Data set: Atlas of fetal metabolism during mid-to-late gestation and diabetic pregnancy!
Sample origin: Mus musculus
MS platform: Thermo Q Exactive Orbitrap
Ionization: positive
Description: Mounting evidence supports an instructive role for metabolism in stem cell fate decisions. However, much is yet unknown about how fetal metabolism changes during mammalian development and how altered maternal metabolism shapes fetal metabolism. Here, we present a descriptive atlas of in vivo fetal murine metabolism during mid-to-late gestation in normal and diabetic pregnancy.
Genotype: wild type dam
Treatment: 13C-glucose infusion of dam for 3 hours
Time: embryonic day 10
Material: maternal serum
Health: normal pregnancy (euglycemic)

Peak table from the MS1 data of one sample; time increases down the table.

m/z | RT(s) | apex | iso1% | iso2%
213.1593 | 547 | 1.8e4 | - | -
74.0970 | 550 | 2.3e5 | - | -
365.1545 | 550 | 1.2e5 | - | -
416.8595 | 550 | 1.0e5 | - | -
336.8930 | 550 | 9.5e4 | - | -
433.8861 | 550 | 9.0e4 | - | -
438.8413 | 550 | 8.2e4 | - | -
353.9196 | 550 | 7.8e4 | - | -
430.8608 | 550 | 5.7e4 | - | -
198.0758 | 550 | 3.5e4 | - | -
273.9540 | 550 | 2.7e4 | - | -
514.8358 | 550 | 2.4e4 | - | -
120.9661 | 550 | 2.2e4 | - | -
400.8997 | 550 | 1.9e4 | - | -
178.0167 | 550 | 1.7e4 | - | -
215.1024 | 550 | 1.6e4 | - | -
256.9273 | 553 | 1.0e5 | - | -
235.0921 | 553 | 8.8e4 | - | -
358.8753 | 553 | 7.1e4 | - | -
119.0897 | 553 | 4.5e4 | - | -
146.9801 | 553 | 3.5e4 | - | -
218.9425 | 553 | 3.3e4 | - | -
212.1088 | 553 | 2.6e4 | - | -
280.0485 | 553 | 2.6e4 | - | -
714.1505 | 553 | 2.1e4 | - | -
248.1695 | 553 | 1.7e4 | - | -
554.8156 | 553 | 1.6e4 | - | -
196.0802 | 553 | 1.5e4 | - | -
235.1687 | 553 | 1.4e4 | - | -
451.1660 | 557 | 5.3e4 | - | -
508.0837 | 557 | 4.1e4 | - | -
149.0830 | 557 | 2.8e4 | - | -
436.8648 | 557 | 2.6e4 | - | -
436.8776 | 557 | 2.2e4 | - | -
172.0965 | 557 | 1.7e4 | - | -
278.0633 | 557 | 1.6e4 | - | -
280.1619 | 557 | 1.2e4 | - | -
278.9094 | 560 | 7.7e4 | - | -
212.1791 | 560 | 4.9e4 | - | -
353.1331 | 560 | 3.5e4 | - | -
